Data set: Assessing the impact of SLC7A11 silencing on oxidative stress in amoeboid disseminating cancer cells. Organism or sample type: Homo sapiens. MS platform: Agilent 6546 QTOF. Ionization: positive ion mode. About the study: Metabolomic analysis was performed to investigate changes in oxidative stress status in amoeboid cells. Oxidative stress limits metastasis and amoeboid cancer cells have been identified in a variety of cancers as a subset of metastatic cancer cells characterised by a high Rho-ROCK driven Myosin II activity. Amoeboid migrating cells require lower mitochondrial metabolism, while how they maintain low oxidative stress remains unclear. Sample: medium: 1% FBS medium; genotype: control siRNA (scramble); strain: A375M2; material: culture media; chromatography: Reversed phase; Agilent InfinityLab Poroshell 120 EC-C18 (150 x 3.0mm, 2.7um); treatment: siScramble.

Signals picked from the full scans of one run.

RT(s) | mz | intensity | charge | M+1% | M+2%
621 | 176.969 | 3.2e4 | - | - | -
621 | 390.878 | 2.8e4 | - | - | -
621 | 116.940 | 2.1e4 | - | - | -
621 | 534.117 | 1.7e4 | 1 | 36 | -
621 | 453.339 | 1.2e4 | 1 | 30 | -
621 | 746.180 | 1.1e4 | 1 | 44 | -
621 | 180.061 | 9.5e3 | - | - | -
621 | 491.294 | 9.4e3 | - | - | -
621 | 218.887 | 9.1e3 | - | - | -
621 | 126.935 | 9.1e3 | - | - | -
621 | 218.938 | 8.7e3 | - | - | -
621 | 148.074 | 8.3e3 | - | - | -
621 | 158.058 | 8.0e3 | - | - | -
621 | 282.890 | 6.9e3 | - | - | -
621 | 374.901 | 6.9e3 | - | - | -
621 | 627.313 | 6.4e3 | - | - | -
622 | 102.924 | 2.6e4 | - | - | -
622 | 180.928 | 1.4e4 | - | - | -
622 | 412.858 | 1.3e4 | - | - | -
622 | 117.930 | 9.1e3 | - | - | -
622 | 258.880 | 7.7e3 | - | - | -
623 | 428.825 | 1.5e4 | - | - | -
623 | 298.867 | 1.3e4 | - | - | -
623 | 1032.974 | 1.1e4 | 2 | 103 | -
624 | 386.188 | 8.6e3 | 1 | 27 | -
624 | 246.932 | 6.7e3 | - | - | -
625 | 412.084 | 9.2e3 | - | - | -
626 | 824.215 | 4.0e4 | 1 | 33 | 23
626 | 490.119 | 1.9e4 | 1 | 22 | 17
626 | 295.112 | 1.5e4 | - | - | -
626 | 665.181 | 1.5e4 | 1 | 32 | 16
626 | 846.196 | 1.0e4 | 1 | 50 | -
626 | 109.942 | 7.3e3 | - | - | -
626 | 587.146 | 7.3e3 | 1 | 45 | 31
626 | 361.078 | 7.2e3 | - | - | -
626 | 881.830 | 7.0e3 | 2 | 70 | -
626 | 528.196 | 6.9e3 | - | - | -
626 | 878.327 | 6.7e3 | 2 | 88 | -
626 | 870.346 | 6.3e3 | 2 | 101 | -
627 | 701.386 | 3.7e4 | 1 | 35 | -
627 | 362.188 | 3.1e4 | 2 | 35 | -
627 | 345.139 | 9.2e3 | - | - | -
627 | 881.332 | 7.0e3 | 2 | 105 | -
627 | 696.431 | 6.9e3 | - | - | -
627 | 323.157 | 6.8e3 | - | - | -
628 | 260.183 | 1.8e4 | - | - | -
628 | 311.071 | 7.1e3 | - | - | -
628 | 671.338 | 6.0e3 | - | - | -
630 | 470.183 | 9.8e3 | - | - | -
632 | 321.059 | 3.8e4 | 1 | 15 | -
632 | 382.925 | 2.2e4 | - | - | -
632 | 473.102 | 1.5e4 | 1 | 30 | -
632 | 252.863 | 1.1e4 | - | - | -
632 | 125.026 | 7.7e3 | - | - | -
632 | 625.147 | 6.2e3 | - | - | -
632 | 534.967 | 6.2e3 | - | - | -
633 | 388.942 | 1.8e4 | 1 | 10 | -
633 | 294.102 | 1.2e4 | - | - | -
633 | 434.841 | 9.8e3 | - | - | -
633 | 210.042 | 8.5e3 | - | - | -
633 | 267.154 | 8.2e3 | - | - | -
633 | 248.097 | 7.4e3 | - | - | -
633 | 540.985 | 6.8e3 | - | - | -
633 | 327.076 | 6.7e3 | - | - | -
634 | 366.959 | 3.1e4 | 1 | 11 | -
634 | 745.413 | 1.9e4 | 1 | 35 | -
634 | 384.201 | 1.9e4 | 2 | 45 | -
634 | 157.016 | 1.5e4 | - | - | -
634 | 242.914 | 1.0e4 | - | - | -
634 | 169.015 | 9.9e3 | - | - | -
634 | 467.085 | 7.1e3 | - | - | -
634 | 350.982 | 6.0e3 | - | - | -
636 | 272.183 | 1.5e4 | - | - | -
637 | 238.043 | 1.3e4 | - | - | -
637 | 232.026 | 1.2e4 | - | - | -
637 | 504.175 | 7.1e3 | - | - | -
637 | 1069.519 | 6.1e3 | - | - | -
638 | 816.028 | 4.6e4 | 1 | 23 | -
638 | 816.629 | 3.8e4 | - | - | -
638 | 270.074 | 2.0e4 | - | - | -
638 | 816.830 | 1.9e4 | - | - | -
638 | 815.827 | 1.8e4 | - | - | -
638 | 820.624 | 1.5e4 | - | - | -
638 | 820.423 | 1.3e4 | - | - | -
638 | 821.028 | 1.1e4 | - | - | -
638 | 1021.032 | 1.0e4 | - | - | -
638 | 322.113 | 1.0e4 | - | - | -
638 | 407.988 | 9.9e3 | - | - | -
638 | 1036.770 | 9.0e3 | - | - | -
638 | 823.818 | 9.0e3 | - | - | -
638 | 1031.524 | 8.9e3 | - | - | -
638 | 820.221 | 8.7e3 | - | - | -
638 | 970.006 | 8.5e3 | - | - | -
638 | 799.024 | 7.6e3 | - | - | -
638 | 776.205 | 7.4e3 | - | - | -
638 | 1035.013 | 6.9e3 | 2 | 62 | -
638 | 686.514 | 6.7e3 | - | - | -
638 | 1034.043 | 6.2e3 | - | - | -
639 | 239.074 | 4.5e4 | 1 | 11 | -
639 | 1019.783 | 4.1e4 | 2 | 94 | -
639 | 1025.530 | 3.0e4 | 2 | 68 | -
639 | 1020.534 | 2.7e4 | - | - | -
639 | 1025.277 | 2.5e4 | 2 | 90 | -
639 | 353.113 | 2.1e4 | - | - | -
639 | 1031.025 | 1.8e4 | - | - | -
639 | 1019.532 | 1.8e4 | - | - | -
639 | 315.157 | 1.6e4 | - | - | -
639 | 1030.773 | 1.4e4 | 2 | 97 | -
639 | 798.822 | 1.4e4 | - | - | -
639 | 1025.026 | 1.3e4 | - | - | -
639 | 820.823 | 1.2e4 | - | - | -
639 | 384.150 | 1.2e4 | - | - | -
639 | 823.617 | 1.1e4 | - | - | -
639 | 406.213 | 1.1e4 | - | - | -
639 | 798.621 | 1.0e4 | - | - | -
639 | 196.056 | 1.0e4 | - | - | -
639 | 824.016 | 9.9e3 | - | - | -
639 | 1029.519 | 9.6e3 | 2 | 87 | -
639 | 273.147 | 9.5e3 | - | - | -
639 | 799.224 | 9.1e3 | - | - | -
639 | 1029.261 | 8.5e3 | 2 | 90 | -
639 | 998.275 | 8.4e3 | - | - | -
639 | 1031.261 | 8.2e3 | - | - | -
639 | 686.682 | 7.9e3 | - | - | -
639 | 701.486 | 7.9e3 | - | - | -
639 | 353.154 | 7.8e3 | - | - | -
639 | 824.220 | 7.5e3 | 1 | 57 | -
639 | 319.097 | 7.3e3 | - | - | -
639 | 167.054 | 7.2e3 | - | - | -
639 | 347.061 | 7.1e3 | - | - | -
639 | 998.026 | 6.1e3 | 2 | 138 | -
640 | 260.183 | 2.4e4 | - | - | -
640 | 336.150 | 1.8e4 | - | - | -
640 | 202.051 | 1.7e4 | - | - | -
640 | 197.988 | 1.5e4 | - | - | -
640 | 438.201 | 1.3e4 | - | - | -
640 | 608.006 | 9.8e3 | - | - | -
640 | 789.437 | 8.9e3 | - | - | -
640 | 592.041 | 6.4e3 | - | - | -
641 | 158.025 | 3.2e4 | - | - | -
641 | 410.068 | 2.6e4 | - | - | -
641 | 586.028 | 2.5e4 | 1 | 27 | -
641 | 184.041 | 2.5e4 | - | - | -
641 | 201.067 | 2.1e4 | - | - | -
641 | 386.134 | 2.1e4 | - | - | -
641 | 366.076 | 1.8e4 | - | - | -
641 | 408.116 | 1.7e4 | - | - | -
641 | 293.144 | 1.2e4 | - | - | -
641 | 213.085 | 1.2e4 | - | - | -
641 | 314.168 | 1.1e4 | - | - | -
641 | 250.112 | 1.1e4 | - | - | -
641 | 623.974 | 7.9e3 | - | - | -
641 | 781.180 | 7.0e3 | - | - | -
641 | 570.050 | 6.8e3 | - | - | -
641 | 247.072 | 6.5e3 | - | - | -
641 | 761.990 | 6.0e3 | - | - | -
642 | 841.237 | 1.5e4 | 1 | 77 | -
642 | 841.436 | 1.5e4 | - | - | -
642 | 841.037 | 1.2e4 | - | - | -
642 | 841.637 | 1.2e4 | - | - | -
642 | 351.117 | 9.9e3 | - | - | -
642 | 1050.792 | 9.8e3 | 2 | 203 | -
642 | 199.051 | 9.0e3 | - | - | -
642 | 181.095 | 8.4e3 | - | - | -
642 | 840.839 | 7.8e3 | - | - | -
642 | 1056.785 | 7.5e3 | 2 | 73 | -
642 | 1056.538 | 7.1e3 | 2 | 118 | -
642 | 344.124 | 6.7e3 | - | - | -
642 | 1062.287 | 6.5e3 | - | - | -
642 | 849.259 | 6.0e3 | - | - | -
643 | 1051.044 | 1.9e4 | 2 | 92 | -
643 | 481.171 | 1.4e4 | - | - | -
643 | 493.035 | 1.4e4 | - | - | -
643 | 835.367 | 1.3e4 | - | - | -
643 | 573.215 | 9.2e3 | - | - | -
643 | 1052.291 | 9.1e3 | - | - | -
643 | 645.187 | 7.5e3 | - | - | -
643 | 1062.033 | 7.4e3 | 2 | 73 | -
643 | 579.232 | 7.2e3 | - | - | -
643 | 1058.286 | 6.9e3 | - | - | -
643 | 843.036 | 6.2e3 | - | - | -
644 | 295.094 | 4.1e4 | 1 | 16 | -
644 | 551.233 | 4.0e4 | 1 | 28 | -
644 | 143.080 | 3.7e4 | 1 | 14 | -
644 | 141.101 | 3.2e4 | - | - | -
644 | 1052.792 | 2.2e4 | 1 | 23 | -
644 | 399.023 | 2.0e4 | 1 | 24 | -
644 | 158.116 | 1.9e4 | - | - | -
644 | 655.163 | 1.7e4 | 1 | 38 | -
644 | 535.258 | 1.5e4 | - | - | -
644 | 557.246 | 1.5e4 | - | - | -
644 | 110.974 | 1.4e4 | - | - | -
644 | 727.195 | 1.3e4 | - | - | -
644 | 1053.293 | 1.3e4 | - | - | -
644 | 842.434 | 1.3e4 | - | - | -
644 | 170.107 | 1.2e4 | - | - | -
644 | 666.205 | 1.2e4 | 1 | 47 | -
644 | 905.284 | 1.2e4 | - | - | -
644 | 807.372 | 1.1e4 | - | - | -
644 | 829.354 | 9.9e3 | - | - | -
644 | 455.078 | 8.7e3 | - | - | -
644 | 325.120 | 8.4e3 | - | - | -
644 | 647.019 | 8.3e3 | - | - | -
644 | 341.099 | 8.1e3 | - | - | -
644 | 1058.037 | 7.9e3 | 2 | 86 | -
644 | 181.063 | 7.6e3 | - | - | -
644 | 138.090 | 7.5e3 | - | - | -
644 | 211.421 | 7.5e3 | - | - | -
644 | 502.103 | 7.3e3 | 2 | 60 | -
644 | 255.078 | 7.2e3 | - | - | -
644 | 842.833 | 6.9e3 | - | - | -
644 | 156.091 | 6.9e3 | - | - | -
644 | 317.086 | 6.8e3 | - | - | -
644 | 100.075 | 6.3e3 | - | - | -
645 | 229.152 | 4.7e4 | 1 | 13 | -
645 | 377.042 | 3.9e4 | 1 | 29 | -
645 | 112.111 | 3.8e4 | - | - | -
645 | 261.019 | 3.4e4 | 1 | 18 | -
645 | 198.951 | 3.0e4 | - | - | -
645 | 274.094 | 3.0e4 | 1 | 23 | -
645 | 183.147 | 2.9e4 | - | - | -
645 | 649.147 | 1.8e4 | 1 | 46 | 17
645 | 141.065 | 1.7e4 | - | - | -
645 | 113.004 | 1.7e4 | - | - | -
645 | 296.158 | 1.6e4 | 1 | 26 | -
645 | 633.176 | 1.5e4 | - | - | -
645 | 114.054 | 1.4e4 | - | - | -
645 | 825.108 | 1.4e4 | 1 | 39 | -
645 | 842.637 | 1.1e4 | - | - | -
645 | 211.386 | 1.1e4 | - | - | -
645 | 197.057 | 1.0e4 | - | - | -
645 | 509.002 | 8.6e3 | - | - | -
645 | 251.100 | 8.5e3 | - | - | -
645 | 753.075 | 8.0e3 | 1 | 49 | -
645 | 101.070 | 7.9e3 | - | - | -
645 | 100.038 | 7.8e3 | - | - | -
645 | 940.079 | 7.4e3 | 1 | 58 | -
645 | 325.579 | 7.3e3 | - | - | -
645 | 165.062 | 7.3e3 | - | - | -
645 | 726.172 | 7.2e3 | - | - | -
645 | 748.148 | 7.1e3 | - | - | -
645 | 211.402 | 7.0e3 | - | - | -
645 | 136.074 | 7.0e3 | - | - | -
645 | 1058.299 | 6.9e3 | 2 | 93 | -
645 | 244.086 | 6.8e3 | - | - | -
645 | 842.035 | 6.7e3 | - | - | -
646 | 383.168 | 3.3e4 | 1 | 25 | -
646 | 212.035 | 1.7e4 | - | - | -
646 | 128.069 | 1.3e4 | - | - | -
646 | 764.117 | 1.1e4 | 1 | 45 | -
646 | 374.166 | 9.2e3 | - | - | -
646 | 232.042 | 9.0e3 | - | - | -
646 | 553.000 | 8.3e3 | - | - | -
647 | 197.007 | 4.4e4 | 2 | 23 | -
647 | 393.007 | 2.8e4 | 1 | 24 | -
647 | 374.034 | 1.9e4 | 2 | 36 | -
647 | 568.969 | 1.5e4 | 1 | 27 | -
647 | 100.020 | 1.1e4 | - | - | -
647 | 245.093 | 9.6e3 | - | - | -
647 | 149.987 | 6.0e3 | - | - | -
648 | 348.235 | 2.4e4 | 1 | 22 | -
648 | 1084.298 | 1.3e4 | - | - | -
648 | 867.843 | 1.2e4 | - | - | -
648 | 328.120 | 1.2e4 | - | - | -
648 | 265.102 | 9.3e3 | - | - | -
648 | 119.918 | 7.8e3 | - | - | -
648 | 323.143 | 7.3e3 | - | - | -
648 | 434.033 | 7.0e3 | - | - | -
648 | 189.018 | 6.6e3 | - | - | -
648 | 590.946 | 6.6e3 | - | - | -
648 | 1089.554 | 6.5e3 | - | - | -
648 | 417.034 | 6.5e3 | - | - | -
648 | 423.034 | 6.1e3 | - | - | -
649 | 260.183 | 3.6e4 | - | - | -
649 | 396.149 | 3.4e4 | 1 | 20 | -
649 | 363.099 | 3.3e4 | - | - | -
649 | 509.147 | 1.9e4 | - | - | -
649 | 867.645 | 1.8e4 | - | - | -
649 | 867.444 | 1.7e4 | - | - | -
649 | 1083.807 | 1.6e4 | 2 | 89 | -
649 | 1084.055 | 1.6e4 | 2 | 75 | -
649 | 867.246 | 1.5e4 | - | - | -
649 | 206.050 | 1.1e4 | - | - | -
649 | 789.239 | 8.6e3 | - | - | -
649 | 868.047 | 7.2e3 | - | - | -
649 | 411.071 | 7.2e3 | - | - | -
650 | 341.117 | 4.0e4 | 1 | 19 | -
650 | 537.146 | 2.9e4 | 1 | 25 | -
650 | 708.212 | 1.8e4 | - | - | -
650 | 765.210 | 1.2e4 | - | - | -
653 | 803.454 | 6.5e3 | - | - | -
654 | 456.176 | 1.2e4 | - | - | -
654 | 478.157 | 7.2e3 | - | - | -
656 | 115.085 | 4.2e4 | - | - | -
656 | 301.110 | 2.5e4 | - | - | -
656 | 183.147 | 1.6e4 | - | - | -
656 | 112.111 | 1.6e4 | - | - | -
656 | 169.131 | 1.6e4 | - | - | -
656 | 701.486 | 1.4e4 | - | - | -
656 | 125.070 | 1.2e4 | - | - | -
656 | 229.152 | 1.1e4 | - | - | -
656 | 183.110 | 8.9e3 | - | - | -
656 | 551.232 | 8.7e3 | - | - | -
656 | 1675.027 | 6.4e3 | - | - | -
656 | 295.093 | 6.4e3 | - | - | -
658 | 532.119 | 1.3e4 | - | - | -
658 | 383.167 | 1.2e4 | - | - | -
659 | 230.045 | 3.9e4 | - | - | -
659 | 158.025 | 1.1e4 | - | - | -
659 | 170.098 | 8.4e3 | - | - | -
659 | 113.004 | 7.5e3 | - | - | -
659 | 410.070 | 6.0e3 | - | - | -
660 | 348.112 | 1.3e4 | - | - | -
660 | 201.067 | 8.1e3 | - | - | -
661 | 537.146 | 2.0e4 | - | - | -
661 | 497.152 | 9.6e3 | - | - | -
662 | 384.231 | 2.4e4 | - | - | -
662 | 304.208 | 1.3e4 | - | - | -
663 | 261.018 | 1.2e4 | - | - | -
663 | 470.095 | 7.5e3 | - | - | -
663 | 561.183 | 7.0e3 | - | - | -
663 | 709.213 | 6.2e3 | - | - | -
664 | 176.969 | 7.4e3 | - | - | -
664 | 181.095 | 6.4e3 | - | - | -
665 | 273.087 | 2.3e4 | - | - | -
665 | 408.115 | 1.4e4 | - | - | -
665 | 377.040 | 1.2e4 | - | - | -
665 | 386.133 | 9.5e3 | - | - | -
665 | 374.033 | 7.8e3 | - | - | -
665 | 568.967 | 7.6e3 | - | - | -
665 | 390.877 | 7.0e3 | - | - | -
666 | 440.143 | 1.8e4 | - | - | -
666 | 456.174 | 1.2e4 | - | - | -
666 | 431.142 | 7.5e3 | - | - | -
667 | 336.187 | 2.8e4 | 1 | 19 | 29
667 | 290.069 | 2.1e4 | - | - | -
667 | 841.034 | 8.9e3 | - | - | -
667 | 212.035 | 8.4e3 | - | - | -
667 | 1051.798 | 7.1e3 | - | - | -
668 | 196.905 | 2.9e4 | - | - | -
668 | 337.078 | 1.7e4 | - | - | -
668 | 1051.291 | 1.6e4 | - | - | -
668 | 399.022 | 9.9e3 | - | - | -
668 | 841.436 | 9.7e3 | - | - | -
668 | 1051.049 | 9.6e3 | 2 | 114 | -
668 | 102.924 | 9.1e3 | - | - | -
668 | 382.215 | 6.9e3 | - | - | -
669 | 118.919 | 2.0e4 | - | - | -
669 | 197.006 | 1.9e4 | - | - | -
669 | 393.006 | 1.7e4 | - | - | -
669 | 889.233 | 1.1e4 | 1 | 47 | -
669 | 841.230 | 9.5e3 | - | - | -
669 | 375.025 | 6.1e3 | - | - | -
669 | 555.140 | 6.1e3 | - | - | -
670 | 214.915 | 3.8e4 | - | - | -
670 | 273.164 | 2.1e4 | - | - | -
670 | 116.940 | 8.1e3 | - | - | -
671 | 549.108 | 1.6e4 | - | - | -
671 | 158.958 | 1.5e4 | - | - | -
671 | 236.897 | 6.9e3 | - | - | -
671 | 866.242 | 6.7e3 | - | - | -
672 | 318.138 | 2.9e4 | - | - | -
672 | 1082.562 | 7.2e3 | - | - | -
673 | 304.208 | 1.2e4 | - | - | -
673 | 969.352 | 6.4e3 | - | - | -
673 | 1082.299 | 6.4e3 | - | - | -
674 | 606.252 | 9.5e3 | - | - | -
674 | 120.079 | 9.2e3 | - | - | -
674 | 966.061 | 7.4e3 | - | - | -
674 | 628.233 | 7.0e3 | - | - | -
674 | 1040.296 | 6.7e3 | - | - | -
675 | 374.110 | 2.6e4 | - | - | -
675 | 353.086 | 2.1e4 | 1 | 22 | -
675 | 352.127 | 1.2e4 | - | - | -
675 | 397.075 | 1.0e4 | - | - | -
675 | 329.059 | 9.6e3 | - | - | -
675 | 353.043 | 8.6e3 | - | - | -
675 | 1040.218 | 7.5e3 | - | - | -
675 | 969.204 | 7.1e3 | - | - | -
675 | 682.224 | 6.6e3 | - | - | -
675 | 1040.444 | 6.3e3 | - | - | -
675 | 117.064 | 6.3e3 | - | - | -
676 | 705.215 | 4.2e4 | 1 | 42 | 20
676 | 231.146 | 3.4e4 | - | - | -
676 | 257.086 | 3.3e4 | - | - | -
676 | 661.227 | 3.2e4 | 1 | 39 | -
676 | 220.040 | 3.0e4 | - | - | -
676 | 112.020 | 3.0e4 | - | - | -
676 | 235.105 | 2.8e4 | - | - | -
676 | 104.051 | 2.4e4 | - | - | -
676 | 159.089 | 2.4e4 | - | - | -
676 | 292.096 | 2.4e4 | - | - | -
676 | 391.066 | 2.0e4 | - | - | -
676 | 567.019 | 1.9e4 | 1 | 24 | -
676 | 307.107 | 1.8e4 | - | - | -
676 | 111.090 | 1.7e4 | - | - | -
676 | 162.089 | 1.6e4 | - | - | -
676 | 178.084 | 1.5e4 | - | - | -
676 | 176.067 | 1.5e4 | - | - | -
676 | 145.076 | 1.5e4 | - | - | -
